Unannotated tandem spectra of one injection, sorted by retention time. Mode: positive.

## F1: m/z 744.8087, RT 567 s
++++ [above 50% of base peak]: m/z 404.905 472.903 540.891
+++ [15-50%]: m/z 197.991 200.953 226.154 226.953 268.935 336.931 393.272 401.942 405.906 405.929 430.917 430.946 435.265 443.219 477.338 478.339 537.904 567.904 608.881 649.675 658.455 702.895 713.274 737.836 742.576

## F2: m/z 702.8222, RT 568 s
++++ [above 50% of base peak]: m/z 226.949
+++ [15-50%]: m/z 294.936 362.928
++ [4-15%]: m/z 158.966 229.772 255.216 297.212 332.236 336.224 339.153 352.898 363.258 363.289 363.925 379.197 393.289 404.922 423.033 430.907 431.921 465.205 485.366 517.344 635.454 636.347 636.448 637.285 659.369

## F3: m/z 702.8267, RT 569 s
++++ [above 50% of base peak]: m/z 362.925 430.918
+++ [15-50%]: m/z 226.953 294.940 363.928 498.901 637.272
++ [4-15%]: m/z 158.958 200.956 225.084 233.902 242.933 243.939 331.221 335.213 350.207 360.335 362.977 371.247 431.927 435.293 472.894 499.898 566.893 577.422 633.307 637.360 699.594

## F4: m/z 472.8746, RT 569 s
++++ [above 50% of base peak]: m/z 200.953
+++ [15-50%]: m/z 226.947
++ [4-15%]: m/z 158.958 201.950 207.058 221.965 222.229 246.932 261.881 265.958 266.965 270.969 291.886 310.936 336.933 337.926 353.155 362.931 363.170 367.182 393.197 413.269 430.341 431.349 435.332 457.391 471.294 471.329

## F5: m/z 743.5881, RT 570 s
++++ [above 50% of base peak]: m/z 200.951 336.928 477.337
+++ [15-50%]: m/z 128.953 226.954 265.966 294.938 380.316 381.323 404.918 430.898 440.386 472.898 637.253 741.494
++ [4-15%]: m/z 150.129 251.128 329.113 393.272 401.942 410.205 439.387 447.936 479.325 604.534 638.275 727.519 740.520

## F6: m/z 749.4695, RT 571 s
++++ [above 50% of base peak]: m/z 477.330 478.335
+++ [15-50%]: m/z 158.973 226.951 391.908 393.298 459.351 462.907 473.833 479.345 480.356 746.513
++ [4-15%]: m/z 200.958 243.945 329.113 336.934 385.219 406.914 453.361 481.353 496.349 527.359 540.437 610.503 616.275 680.606 681.240 745.616

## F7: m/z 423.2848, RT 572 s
++++ [above 50% of base peak]: m/z 179.140 331.261
+++ [15-50%]: m/z 98.106 105.067 109.101 119.088 123.082 124.084 135.081 135.116 158.968 173.094 175.153 180.145 203.046 275.202 277.218 289.254 297.297 321.139 332.272 366.157
++ [4-15%]: m/z 123.115 131.086 133.104 150.131 152.110 303.272

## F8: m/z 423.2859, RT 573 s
++++ [above 50% of base peak]: m/z 179.144
+++ [15-50%]: m/z 123.082 149.138 159.121 165.120 177.160 193.167 289.152 303.265 331.266 332.269 355.249 357.270 367.248 383.253
++ [4-15%]: m/z 91.051 157.099 177.126 179.179 204.185 261.225 263.194 275.197 289.206 307.112 313.263 330.247 405.273

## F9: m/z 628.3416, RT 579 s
++++ [above 50% of base peak]: m/z 336.233
++ [4-15%]: m/z 140.957 158.965 163.909 200.955 209.112 217.932 226.950 242.932 245.107 262.895 281.185 285.934 301.213 337.234 358.211 359.216 425.071 425.149 547.341 551.260 592.379 594.283 599.886 604.365 625.302 626.307 626.463

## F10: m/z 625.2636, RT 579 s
++++ [above 50% of base peak]: m/z 336.232
+++ [15-50%]: m/z 200.955 226.948 293.154 358.219 547.342 551.268 552.268 623.280
++ [4-15%]: m/z 218.920 219.102 244.982 264.274 265.959 282.890 337.228 346.165 355.222 371.199 401.183 425.223 451.284 502.997 503.320 549.083 578.262 593.274 623.410

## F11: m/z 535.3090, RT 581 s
++++ [above 50% of base peak]: m/z 142.938
+++ [15-50%]: m/z 158.964 226.952
++ [4-15%]: m/z 128.951 129.988 144.935 164.922 174.953 189.131 200.959 265.962 270.319 282.267 291.231 310.884 333.249 362.921 410.246 441.215 444.347 446.880 448.325 459.723 474.047 476.381 515.228 532.381 533.396

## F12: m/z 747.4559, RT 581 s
++++ [above 50% of base peak]: m/z 404.909 477.337 478.342
+++ [15-50%]: m/z 200.952 215.149 226.954 270.972 273.177 327.220 328.301 336.928 337.925 339.197 378.914 386.182 393.283 406.921 441.399 472.906 477.859 479.346 495.352 496.344 515.879 537.310 709.410 743.637 745.420

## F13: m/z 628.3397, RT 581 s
++++ [above 50% of base peak]: m/z 336.232 337.233
+++ [15-50%]: m/z 226.952 293.146 357.241 358.215 358.243
++ [4-15%]: m/z 158.963 200.953 263.169 294.948 332.233 338.237 349.251 350.286 359.228 359.286 369.705 373.034 374.234 379.922 401.310 535.342 559.234 562.411 625.315 626.291 626.455

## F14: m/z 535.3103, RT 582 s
++++ [above 50% of base peak]: m/z 142.939
+++ [15-50%]: m/z 143.934 144.932 158.966 226.952
++ [4-15%]: m/z 123.120 129.987 145.099 160.976 197.970 199.173 213.101 227.953 252.868 255.110 299.307 351.366 381.793 397.796 408.134 411.147 459.388 463.321 473.365 477.313 491.213 532.443 533.348

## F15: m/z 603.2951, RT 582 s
++++ [above 50% of base peak]: m/z 535.336 536.343
+++ [15-50%]: m/z 158.961 207.101 226.952 264.927 362.912 537.333 583.439 601.481
++ [4-15%]: m/z 142.937 175.108 200.954 209.079 219.134 245.149 270.986 291.135 293.163 294.951 336.255 354.225 403.028 420.008 430.853 523.312 539.330 557.370

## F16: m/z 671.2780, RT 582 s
++++ [above 50% of base peak]: m/z 226.951 535.339
+++ [15-50%]: m/z 142.933 158.960 162.132 200.953 226.993 262.132 265.959 294.940 331.916 354.900 362.919 430.914 536.344 537.344 638.354
++ [4-15%]: m/z 226.875 243.935 250.154 271.169 287.233 313.210 326.902 371.174 403.292 575.329 604.395

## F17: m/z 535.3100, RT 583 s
++++ [above 50% of base peak]: m/z 142.937
+++ [15-50%]: m/z 157.104 158.962 159.965 161.127 226.957
++ [4-15%]: m/z 129.986 143.935 144.928 171.109 189.160 190.924 197.979 209.139 268.087 284.289 343.228 345.899 362.923 366.910 405.196 423.158 429.346 469.311 477.321 497.283 533.371 533.536

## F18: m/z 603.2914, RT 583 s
++++ [above 50% of base peak]: m/z 535.337 536.345
+++ [15-50%]: m/z 142.939 226.949 294.936 537.341
++ [4-15%]: m/z 158.959 178.035 190.935 197.990 198.029 230.931 313.026 313.230 319.186 329.236 341.207 430.924 453.393 467.343 496.365 521.320 522.592 535.402 567.312 577.679 600.394 601.453

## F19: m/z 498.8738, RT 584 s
++++ [above 50% of base peak]: m/z 158.963 226.949
+++ [15-50%]: m/z 231.938 496.350
++ [4-15%]: m/z 90.977 129.983 159.962 160.965 177.088 184.890 217.119 227.943 228.963 230.939 232.918 253.070 275.152 294.939 302.143 305.209 365.219 403.295 416.100 451.149 453.333 479.453 496.539 497.368

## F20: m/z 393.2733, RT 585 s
++++ [above 50% of base peak]: m/z 119.085 120.986 121.026 133.071 195.101 258.029 301.168 329.230 335.179 391.236
+++ [15-50%]: m/z 303.223 325.212 347.180 377.251

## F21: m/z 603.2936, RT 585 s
++++ [above 50% of base peak]: m/z 226.950 535.338
+++ [15-50%]: m/z 158.963 190.094 200.952 216.920 265.961 303.216 389.239 392.951 430.897 498.317 523.323 536.341 545.279
++ [4-15%]: m/z 159.965 197.972 201.098 228.952 294.926 333.225 336.922 339.253 364.949 483.383 502.872 599.423 601.510

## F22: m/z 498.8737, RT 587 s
++++ [above 50% of base peak]: m/z 158.965 226.952
++ [4-15%]: m/z 90.977 95.088 159.976 160.966 183.069 187.921 208.945 227.961 254.289 285.356 297.099 299.130 346.239 361.202 363.073 453.354 455.350 467.278 479.257 479.344 496.280 496.347 496.557 496.821 497.310 497.356

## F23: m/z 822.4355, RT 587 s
++++ [above 50% of base peak]: m/z 226.951
+++ [15-50%]: m/z 133.985 150.129 227.957 301.268 336.929 361.229 368.260 378.927 386.288 391.335 393.278 400.263 404.927 437.178 459.895 472.878 480.831 486.346 503.421 605.387 608.868 608.896 647.072 667.166 687.347 719.879 820.315

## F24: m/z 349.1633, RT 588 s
++++ [above 50% of base peak]: m/z 179.144
+++ [15-50%]: m/z 121.099 123.081 135.091 152.153 161.187 167.148 189.129 193.151 201.126 293.205 304.295 317.240 321.283 332.280
++ [4-15%]: m/z 160.995 161.169 180.141

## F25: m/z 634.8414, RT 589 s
++++ [above 50% of base peak]: m/z 226.951
++ [4-15%]: m/z 158.964 227.957 294.945 296.941 362.928 476.889 517.311 517.351
+ [below 4%]: m/z 164.925 204.054 213.070 235.094 316.184 321.036 321.236 327.152 368.260 420.891 425.046 428.273 430.909 478.869 518.336 535.361 570.468 570.882 632.453

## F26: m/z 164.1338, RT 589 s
++++ [above 50% of base peak]: m/z 134.096 135.104
+++ [15-50%]: m/z 120.082 148.110
++ [4-15%]: m/z 105.067 116.969 121.087 122.095 133.074 134.118 135.952 136.112 146.097 147.101 149.116 149.971 150.041 150.129

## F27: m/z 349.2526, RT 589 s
++++ [above 50% of base peak]: m/z 179.142
++ [4-15%]: m/z 91.058 93.065 99.055 111.077 115.079 117.073 121.062 121.101 123.082 123.116 124.083 135.074 137.096 138.102 147.121 165.168 179.175 180.148 193.156 193.228 201.165 262.224 275.237 293.207 294.216 306.179 318.137

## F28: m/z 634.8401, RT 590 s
++++ [above 50% of base peak]: m/z 226.951
+++ [15-50%]: m/z 362.921
++ [4-15%]: m/z 158.964 200.955 216.186 223.129 227.953 228.961 280.161 294.941 315.911 329.246 345.179 430.923 498.889 517.314
+ [below 4%]: m/z 142.948 163.041 164.922 197.976 243.948 267.037 275.127 321.236 393.292 483.272 533.349 633.278

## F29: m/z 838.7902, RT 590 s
++++ [above 50% of base peak]: m/z 226.952 362.928 430.913
+++ [15-50%]: m/z 227.958 431.920 498.904 566.880 702.941
++ [4-15%]: m/z 158.960 159.966 200.947 216.924 227.934 242.930 268.943 294.935 310.936 326.892 365.275 379.290 473.158 499.204 515.910 637.266 637.312 648.843 680.820 817.551

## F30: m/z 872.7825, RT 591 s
++++ [above 50% of base peak]: m/z 226.952
+++ [15-50%]: m/z 158.975 216.927 267.965 268.966 270.970 294.942 362.926 364.925 422.881 431.917 438.264 442.875 498.893 566.892 571.508 582.869 599.880 600.904 608.838 650.862 665.007 667.853 668.836 673.889 703.865 807.091 870.652

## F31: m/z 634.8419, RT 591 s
++++ [above 50% of base peak]: m/z 226.950
+++ [15-50%]: m/z 158.963
++ [4-15%]: m/z 164.916 226.917 227.954 294.937 362.925 430.917 434.894 517.343
+ [below 4%]: m/z 129.987 136.981 160.971 227.019 290.256 315.195 343.221 355.132 362.853 363.040 363.924 365.999 366.903 370.177 435.242 454.843 515.313 609.071

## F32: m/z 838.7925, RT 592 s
++++ [above 50% of base peak]: m/z 226.951 430.915
+++ [15-50%]: m/z 294.938 362.923
++ [4-15%]: m/z 135.104 158.963 200.949 227.946 287.125 316.702 364.939 381.205 394.278 395.045 428.295 431.920 432.917 447.905 466.537 489.877 490.402 498.897 499.816 499.914 566.889 566.943 634.863 637.275

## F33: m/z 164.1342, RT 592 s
++++ [above 50% of base peak]: m/z 135.104
+++ [15-50%]: m/z 120.081 134.097 148.112 149.121
++ [4-15%]: m/z 91.060 96.072 103.055 105.065 106.063 107.073 107.096 117.055 121.085 133.086 136.072 136.105 146.094 151.095

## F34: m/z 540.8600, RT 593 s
++++ [above 50% of base peak]: m/z 200.953
+++ [15-50%]: m/z 158.961
++ [4-15%]: m/z 131.068 160.966 172.997 184.882 198.015 201.954 211.150 216.918 226.948 242.929 265.960 270.973 286.195 311.234 336.917 378.921 470.382 475.303 477.983 478.340 479.163 480.353 497.280 499.288 538.354 539.229

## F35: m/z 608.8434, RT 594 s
++++ [above 50% of base peak]: m/z 200.952 336.930
+++ [15-50%]: m/z 142.940 158.966 226.952 265.962 271.981 577.363
++ [4-15%]: m/z 135.003 157.102 164.922 181.015 197.975 199.804 239.959 242.171 242.921 243.948 273.190 310.919 317.187 336.246 401.933 405.840 482.351 520.423 539.370 542.448

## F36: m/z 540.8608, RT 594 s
++++ [above 50% of base peak]: m/z 200.953
+++ [15-50%]: m/z 130.984 158.970 164.215 225.150 226.944 227.954 242.921 252.110 265.968 268.950 301.221 311.931 336.930 474.316
++ [4-15%]: m/z 90.981 129.991 154.056 184.894 253.135 278.293 282.274 294.867 391.205 475.079 538.262 538.362 538.580

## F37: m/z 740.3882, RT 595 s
++++ [above 50% of base peak]: m/z 226.951 448.282 470.266
+++ [15-50%]: m/z 158.967 199.149 227.963 253.734 265.964 289.062 294.935 327.230 336.927 362.925 388.276 416.260 417.261 430.919 433.226 447.904 449.289 471.264 498.957 671.697 737.506
++ [4-15%]: m/z 323.234 498.899 672.399 738.059

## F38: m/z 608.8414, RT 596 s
++++ [above 50% of base peak]: m/z 200.951
+++ [15-50%]: m/z 226.954 336.924
++ [4-15%]: m/z 105.073 128.951 129.985 135.003 202.961 242.918 243.939 265.962 268.937 273.137 274.899 275.150 277.144 295.140 310.921 317.218 355.197 362.924 378.190 378.914 411.742 487.297 605.410 606.402 607.263

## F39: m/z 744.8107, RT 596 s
++++ [above 50% of base peak]: m/z 472.903
+++ [15-50%]: m/z 200.954 226.952 242.921 336.926 404.919 405.921 430.919 449.284 540.892 608.878
++ [4-15%]: m/z 158.960 258.159 294.940 333.940 347.201 362.928 381.285 395.260 473.911 477.371 498.902 607.503 701.206 718.876 719.874 741.406 742.432

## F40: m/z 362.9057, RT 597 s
++++ [above 50% of base peak]: m/z 158.963 226.952
+++ [15-50%]: m/z 90.981 104.969 159.965 167.142 176.972 230.055 305.099 305.213 350.192 361.185 361.230 361.321
++ [4-15%]: m/z 189.982 345.219 345.977 361.257

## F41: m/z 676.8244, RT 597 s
++++ [above 50% of base peak]: m/z 200.952 336.926
+++ [15-50%]: m/z 158.964 226.951 265.962 270.973 290.110 335.854 362.923 394.895 673.453
++ [4-15%]: m/z 268.941 294.947 337.918 355.181 357.258 359.221 378.812 379.916 404.917 407.286 430.905 439.146 442.907 467.300 473.919 545.425 625.442

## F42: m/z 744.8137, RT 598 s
++++ [above 50% of base peak]: m/z 472.900 540.897
+++ [15-50%]: m/z 106.952 226.948 232.901 267.951 280.200 294.935 336.925 362.927 378.910 402.964 404.910 405.341 405.910 430.909 474.899 538.902 544.779 608.878 609.917 636.264 675.459 676.623 677.501 680.542 719.882 742.563

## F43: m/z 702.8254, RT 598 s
++++ [above 50% of base peak]: m/z 226.951
+++ [15-50%]: m/z 158.965 362.927
++ [4-15%]: m/z 90.976 135.002 264.269 282.274 294.937 320.151 399.229 401.264 430.914 431.930 637.274 641.626 700.540
+ [below 4%]: m/z 227.958 228.950 265.954 296.936 311.925 312.182 326.924 384.305 499.652 633.291 697.231 700.988

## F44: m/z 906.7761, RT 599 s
++++ [above 50% of base peak]: m/z 226.949 362.926 430.914 498.896 566.889
+++ [15-50%]: m/z 158.961 431.914 634.886
++ [4-15%]: m/z 140.071 232.892 294.933 336.932 434.396 437.117 442.317 469.920 486.360 489.917 500.914 568.920 608.875 635.900 647.913 657.298 669.163 702.871 706.235 837.580

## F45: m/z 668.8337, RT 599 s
++++ [above 50% of base peak]: m/z 226.952
+++ [15-50%]: m/z 227.956 232.913 294.942 362.925 430.912 431.927 467.184 634.870
++ [4-15%]: m/z 158.964 198.974 207.132 212.178 242.910 286.902 326.880 336.927 394.889 395.291 425.318 534.957 584.804 590.831 597.851 626.283 636.861 666.414 666.496

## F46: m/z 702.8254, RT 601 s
++++ [above 50% of base peak]: m/z 226.952
+++ [15-50%]: m/z 158.963 294.937 362.925 430.921
++ [4-15%]: m/z 130.163 173.081 193.081 227.952 239.958 264.262 271.210 297.919 349.273 393.296 414.298 436.285 566.898 637.282 637.858 638.322 665.921 700.484
+ [below 4%]: m/z 151.128 265.958 364.841 364.940 401.928

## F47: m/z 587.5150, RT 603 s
++++ [above 50% of base peak]: m/z 226.953
+++ [15-50%]: m/z 129.988 134.997 158.966 175.962 185.066 200.955 237.108 243.935 250.878 259.913 268.962 293.145 293.206 315.174 333.186 336.284 336.930 347.241 362.927 381.198 423.308 442.229 447.366 471.828 530.438 584.891 585.570

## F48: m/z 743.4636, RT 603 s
++++ [above 50% of base peak]: m/z 226.950 336.927
+++ [15-50%]: m/z 129.989 158.962 200.949 217.111 265.965 323.121 362.925 379.937 380.914 398.276 401.939 404.917 405.922 430.920 447.916 474.946 539.339
++ [4-15%]: m/z 348.889 421.898 449.279 475.302 515.926 582.881 590.391 641.949 674.476

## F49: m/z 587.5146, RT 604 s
++++ [above 50% of base peak]: m/z 158.961 265.954 336.927
+++ [15-50%]: m/z 91.977 135.078 135.131 150.123 158.110 179.061 179.141 200.954 226.956 315.132 317.134 318.859 345.211 401.363 423.314 472.896 497.300 518.387 519.298 520.265 527.219 540.467 554.370 585.318 585.516

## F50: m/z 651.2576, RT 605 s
++++ [above 50% of base peak]: m/z 226.949
+++ [15-50%]: m/z 158.962 164.918 174.957 197.984 216.929 223.137 227.955 282.319 283.269 283.296 289.273 315.198 324.008 329.050 336.225 347.266 349.266 362.877 378.924 428.945 430.910 431.918 531.337 533.314 583.909 632.453 649.268

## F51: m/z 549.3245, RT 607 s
++++ [above 50% of base peak]: m/z 142.940
+++ [15-50%]: m/z 129.985 143.942 158.961 226.950 256.276 265.968 279.159 324.938 347.216 420.311 421.254 435.219 448.783 489.408 492.545 516.791 522.380 546.319
++ [4-15%]: m/z 144.963 175.955 314.212 378.929 413.326 431.337 459.394 508.554 547.492

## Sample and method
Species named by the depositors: Scleractinia
Instrument: maXis
Study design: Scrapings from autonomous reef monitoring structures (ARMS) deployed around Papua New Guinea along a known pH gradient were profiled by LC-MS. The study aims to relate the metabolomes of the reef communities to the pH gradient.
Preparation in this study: Scrapings from ARMS units extracted and analysed by LC-MS/MS on a Bruker maXis qTOF.
Method: maXis qTOF LC-MS
Material: ARMS unit scrapings
Setting: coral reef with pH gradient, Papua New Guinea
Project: Papua New Guinea pH gradient ARMS
Tags: marine, coral, ARMS
